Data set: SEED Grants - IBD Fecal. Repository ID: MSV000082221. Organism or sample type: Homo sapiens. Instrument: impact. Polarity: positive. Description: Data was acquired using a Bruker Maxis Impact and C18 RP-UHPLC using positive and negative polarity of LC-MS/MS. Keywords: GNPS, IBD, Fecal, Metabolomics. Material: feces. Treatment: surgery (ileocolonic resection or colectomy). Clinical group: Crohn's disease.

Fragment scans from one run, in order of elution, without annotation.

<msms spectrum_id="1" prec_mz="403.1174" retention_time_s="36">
<mzs>96.045 122.057 140.015 141.013 142.030 166.032 182.026 183.031 184.041 208.041 349.086</mzs>
<intensities>5 6 100 6 5 7 41 7 23 13 19</intensities>
</msms>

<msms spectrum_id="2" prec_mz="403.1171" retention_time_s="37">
<mzs>96.045 122.057 140.015 141.019 142.016 142.031 156.068 182.026 183.035 184.040 208.044 254.049 349.086</mzs>
<intensities>3 3 100 6 4 8 3 27 3 9 10 4 20</intensities>
</msms>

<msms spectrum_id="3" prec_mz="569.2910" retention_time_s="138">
<mzs>164.105 186.109 196.131 230.135 245.186 277.191 323.196 324.198 335.193 353.207 371.216 389.234 390.239 392.191 533.272</mzs>
<intensities>10 4 17 4 12 5 100 21 4 12 20 9 5 6 5</intensities>
</msms>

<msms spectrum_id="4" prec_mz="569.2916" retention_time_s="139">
<mzs>164.106 186.111 196.132 197.135 210.111 230.139 245.186 257.185 277.188 323.196 324.199 335.198 353.205 354.210 371.218 389.227 533.269 551.284</mzs>
<intensities>9 3 15 3 8 9 9 3 8 100 16 3 11 4 20 18 6 3</intensities>
</msms>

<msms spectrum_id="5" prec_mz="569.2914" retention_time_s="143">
<mzs>164.106 186.112 196.133 197.138 210.113 212.126 230.138 245.186 277.192 323.197 324.203 325.209 353.207 354.213 371.217 372.223 389.228 533.268</mzs>
<intensities>12 4 19 3 8 5 10 9 5 100 17 4 17 4 25 6 10 8</intensities>
</msms>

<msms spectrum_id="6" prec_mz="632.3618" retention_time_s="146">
<mzs>239.145 371.237 470.306 471.317 512.318 513.324 596.339 597.335 614.362 615.361 632.362</mzs>
<intensities>7 7 10 5 14 5 17 7 8 6 100</intensities>
</msms>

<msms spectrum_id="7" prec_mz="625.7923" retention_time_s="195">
<mzs>393.970 455.987 475.992 477.990 478.994 535.762 536.262 536.763 540.004 541.007 558.017 559.018 616.788 617.288 617.791 622.029 623.031 624.034</mzs>
<intensities>4 3 3 4 3 13 8 3 10 8 3 3 24 17 8 49 100 19</intensities>
</msms>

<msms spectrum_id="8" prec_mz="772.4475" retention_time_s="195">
<mzs>591.378 592.386 593.390 754.438 755.443 756.446</mzs>
<intensities>4 11 4 100 49 11</intensities>
</msms>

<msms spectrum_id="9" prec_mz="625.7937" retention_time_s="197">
<mzs>393.972 413.978 415.971 455.986 475.998 477.989 478.992 540.007 541.007 558.017 559.021 616.790 617.295 622.029 623.033 624.034</mzs>
<intensities>3 2 3 2 3 5 3 9 9 4 4 4 3 51 100 16</intensities>
</msms>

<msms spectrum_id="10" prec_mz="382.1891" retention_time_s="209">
<mzs>382.187</mzs>
<intensities>100</intensities>
</msms>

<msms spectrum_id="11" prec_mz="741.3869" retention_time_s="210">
<mzs>741.389</mzs>
<intensities>100</intensities>
</msms>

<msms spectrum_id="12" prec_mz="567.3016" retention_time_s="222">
<mzs>89.060 393.212 437.229 564.292 564.791 565.296 565.797 567.299</mzs>
<intensities>6 5 3 29 20 9 5 100</intensities>
</msms>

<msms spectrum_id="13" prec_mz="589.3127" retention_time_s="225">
<mzs>302.148 305.157 349.178 393.213 428.314 437.235 558.022 586.303 586.806 587.304 587.809 589.312</mzs>
<intensities>3 4 3 3 2 4 3 30 26 9 4 100</intensities>
</msms>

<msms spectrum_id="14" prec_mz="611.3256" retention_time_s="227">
<mzs>89.060 133.085 177.111 217.104 261.127 393.209 437.244 586.302 586.804 608.317 608.818 609.321 609.820 611.326</mzs>
<intensities>2 4 2 2 2 3 3 2 2 39 20 12 2 100</intensities>
</msms>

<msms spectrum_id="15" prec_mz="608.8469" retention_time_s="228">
<mzs>133.087 155.069 207.053 261.126 305.160 481.261 586.320</mzs>
<intensities>100 45 54 80 62 60 51</intensities>
</msms>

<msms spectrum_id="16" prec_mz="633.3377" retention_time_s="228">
<mzs>133.085 177.108 608.820 630.330 630.826 631.333 633.337</mzs>
<intensities>8 4 5 20 16 10 100</intensities>
</msms>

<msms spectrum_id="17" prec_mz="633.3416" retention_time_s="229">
<mzs>87.042 89.059 111.045 133.084 177.112 217.106 261.132 349.175 393.211 437.226 481.264 482.262 608.812 630.332 630.831 631.335 631.833 633.338</mzs>
<intensities>1 4 1 6 1 1 1 2 2 2 3 2 1 27 25 7 2 100</intensities>
</msms>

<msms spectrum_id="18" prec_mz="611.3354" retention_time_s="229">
<mzs>89.059 133.085 155.074 177.113 261.140 287.145 393.207 437.226 608.320 608.818 609.314 609.818 611.327</mzs>
<intensities>16 22 4 8 3 5 5 3 33 19 8 7 100</intensities>
</msms>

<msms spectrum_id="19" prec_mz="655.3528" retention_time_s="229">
<mzs>133.082 349.180 437.237 652.338 652.852 653.346 655.351</mzs>
<intensities>11 5 6 31 16 14 100</intensities>
</msms>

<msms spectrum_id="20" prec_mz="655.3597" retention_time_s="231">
<mzs>89.060 133.084 155.072 177.114 261.132 287.146 305.150 349.170 481.254 525.288 592.397 630.327 652.345 652.842 653.343 653.846 655.351</mzs>
<intensities>3 4 1 1 2 1 2 1 2 1 2 2 26 24 11 2 100</intensities>
</msms>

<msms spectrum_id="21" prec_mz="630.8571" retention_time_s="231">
<mzs>89.060 127.038 133.084 137.060 155.066 177.111 243.125 437.233 481.256</mzs>
<intensities>77 26 100 23 23 48 20 23 21</intensities>
</msms>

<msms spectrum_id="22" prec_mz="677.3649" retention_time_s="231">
<mzs>133.081 393.207 438.242 481.252 652.845 674.356 674.861 675.353 675.858 677.365</mzs>
<intensities>6 4 4 4 5 27 16 8 4 100</intensities>
</msms>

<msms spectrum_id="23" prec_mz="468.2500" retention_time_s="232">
<mzs>180.101 285.156 343.159 344.173 345.177 468.249</mzs>
<intensities>5 16 5 100 27 6</intensities>
</msms>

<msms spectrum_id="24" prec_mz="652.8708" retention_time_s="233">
<mzs>89.061 133.084 155.069 177.105 199.099 261.130 273.221 305.158 349.180 393.210 437.237 481.267 493.200 525.290</mzs>
<intensities>20 100 25 15 16 17 15 15 23 20 17 23 13 16</intensities>
</msms>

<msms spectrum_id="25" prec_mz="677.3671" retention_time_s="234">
<mzs>89.062 133.085 177.108 217.105 251.077 305.154 349.185 375.202 393.212 419.225 437.235 481.264 525.287 674.357 674.856 675.356 675.853 677.365</mzs>
<intensities>2 3 2 1 2 1 2 1 2 1 4 3 3 30 19 9 2 100</intensities>
</msms>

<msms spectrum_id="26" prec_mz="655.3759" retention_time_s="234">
<mzs>89.060 113.058 133.085 137.057 155.069 177.111 239.150 243.121 331.169 375.201 481.264 652.344 652.846 653.352</mzs>
<intensities>73 35 93 18 25 68 18 19 22 23 41 99 100 29</intensities>
</msms>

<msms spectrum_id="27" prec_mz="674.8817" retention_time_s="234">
<mzs>89.059 111.043 133.085 134.087 155.068 261.131 287.156 305.162 331.182 349.182 350.184 393.204 437.234 481.262 525.286</mzs>
<intensities>39 23 100 21 18 23 21 24 19 20 18 37 36 29 30</intensities>
</msms>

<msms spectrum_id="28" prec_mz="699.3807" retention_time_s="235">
<mzs>89.061 133.086 177.113 393.212 437.229 525.301 569.310 613.332 696.369 696.869 697.373 699.378</mzs>
<intensities>3 6 4 2 3 2 2 2 30 16 11 100</intensities>
</msms>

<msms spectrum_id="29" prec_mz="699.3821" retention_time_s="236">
<mzs>89.061 133.086 177.110 287.150 305.155 321.124 349.181 437.236 481.264 613.341 644.014 674.362 696.372 696.871 697.370 697.879 699.378</mzs>
<intensities>2 4 4 2 2 1 2 2 3 1 1 1 29 22 9 4 100</intensities>
</msms>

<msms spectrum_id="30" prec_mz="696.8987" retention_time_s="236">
<mzs>89.061 133.084 177.112 261.131 305.161 349.181 393.203 437.234 481.261 482.270 525.291 569.317</mzs>
<intensities>72 100 51 33 33 35 40 44 46 32 34 34</intensities>
</msms>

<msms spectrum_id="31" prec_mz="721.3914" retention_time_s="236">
<mzs>89.060 133.086 177.114 349.195 393.215 481.264 718.383 718.883 719.384 721.390</mzs>
<intensities>3 11 3 2 3 4 21 17 8 100</intensities>
</msms>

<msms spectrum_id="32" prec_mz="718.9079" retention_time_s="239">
<mzs>89.059 111.043 133.085 155.068 177.110 287.144 349.180 437.233 472.206 481.261 525.295 569.317</mzs>
<intensities>38 21 100 20 36 21 19 19 20 15 19 16</intensities>
</msms>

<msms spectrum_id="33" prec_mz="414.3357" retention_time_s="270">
<mzs>112.075 140.107 273.221 290.102 414.338</mzs>
<intensities>30 5 6 12 100</intensities>
</msms>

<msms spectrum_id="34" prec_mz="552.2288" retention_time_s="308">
<mzs>201.166 349.060 357.279 395.226 396.230 413.236 414.239 431.247 432.254 449.252 493.194 494.191 495.189 511.204 512.207 513.207 529.214 530.217</mzs>
<intensities>6 5 20 39 15 100 26 39 11 5 82 14 8 84 19 12 46 15</intensities>
</msms>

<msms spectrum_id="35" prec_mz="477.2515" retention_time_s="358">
<mzs>395.232 413.233 431.249 432.260 449.257 450.264 451.262 467.267 468.268</mzs>
<intensities>8 17 47 6 100 24 5 16 5</intensities>
</msms>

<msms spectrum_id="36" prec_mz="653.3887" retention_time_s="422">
<mzs>595.380 653.386</mzs>
<intensities>3 100</intensities>
</msms>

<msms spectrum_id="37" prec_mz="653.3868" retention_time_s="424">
<mzs>595.380 653.387</mzs>
<intensities>2 100</intensities>
</msms>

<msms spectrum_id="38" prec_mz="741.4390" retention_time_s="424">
<mzs>683.441 741.438</mzs>
<intensities>2 100</intensities>
</msms>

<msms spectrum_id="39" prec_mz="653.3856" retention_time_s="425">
<mzs>595.383 596.374 653.388</mzs>
<intensities>3 1 100</intensities>
</msms>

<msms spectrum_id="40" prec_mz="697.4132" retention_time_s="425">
<mzs>585.058 639.415 697.414</mzs>
<intensities>1 1 100</intensities>
</msms>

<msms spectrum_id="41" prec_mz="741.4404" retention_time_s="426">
<mzs>741.440</mzs>
<intensities>100</intensities>
</msms>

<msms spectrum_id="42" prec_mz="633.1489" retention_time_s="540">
<mzs>223.068 287.007 356.076 357.069 633.148</mzs>
<intensities>8 5 7 6 100</intensities>
</msms>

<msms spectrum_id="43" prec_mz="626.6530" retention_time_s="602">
<mzs>190.900 274.934 331.962 351.959 413.975 414.981 456.988 457.977 477.001 478.994 540.005 541.009 542.014 559.017 622.031 623.031 624.035 625.041</mzs>
<intensities>7 3 4 4 4 4 4 4 3 7 5 16 6 6 4 100 83 12</intensities>
</msms>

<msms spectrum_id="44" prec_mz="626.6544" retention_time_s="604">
<mzs>190.901 287.947 331.951 393.971 394.977 413.979 476.997 477.997 478.994 540.004 541.007 542.009 559.015 560.019 622.029 623.032 624.033 625.032</mzs>
<intensities>7 3 3 5 3 4 6 6 5 6 17 4 5 5 4 100 74 9</intensities>
</msms>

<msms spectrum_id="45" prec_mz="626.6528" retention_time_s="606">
<mzs>190.898 269.939 331.954 393.975 413.979 414.979 456.998 457.991 477.002 478.994 541.007 542.011 559.019 560.015 622.020 623.033 624.033 625.031</mzs>
<intensities>7 4 4 3 4 3 5 3 5 5 13 11 9 3 4 100 84 8</intensities>
</msms>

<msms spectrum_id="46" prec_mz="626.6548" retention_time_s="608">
<mzs>190.901 247.928 291.931 393.968 413.983 455.976 476.997 477.999 478.988 540.008 541.006 542.017 559.016 560.013 622.030 623.033 624.035 625.041</mzs>
<intensities>10 3 3 5 4 3 3 3 7 3 12 7 6 3 4 100 64 7</intensities>
</msms>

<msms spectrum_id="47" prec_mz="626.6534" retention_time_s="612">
<mzs>190.902 331.958 351.960 393.970 394.977 456.992 477.006 477.991 478.993 479.995 541.005 542.010 559.020 560.017 622.026 623.031 624.035 625.037</mzs>
<intensities>4 5 4 6 6 6 6 10 9 5 21 10 8 4 8 98 100 9</intensities>
</msms>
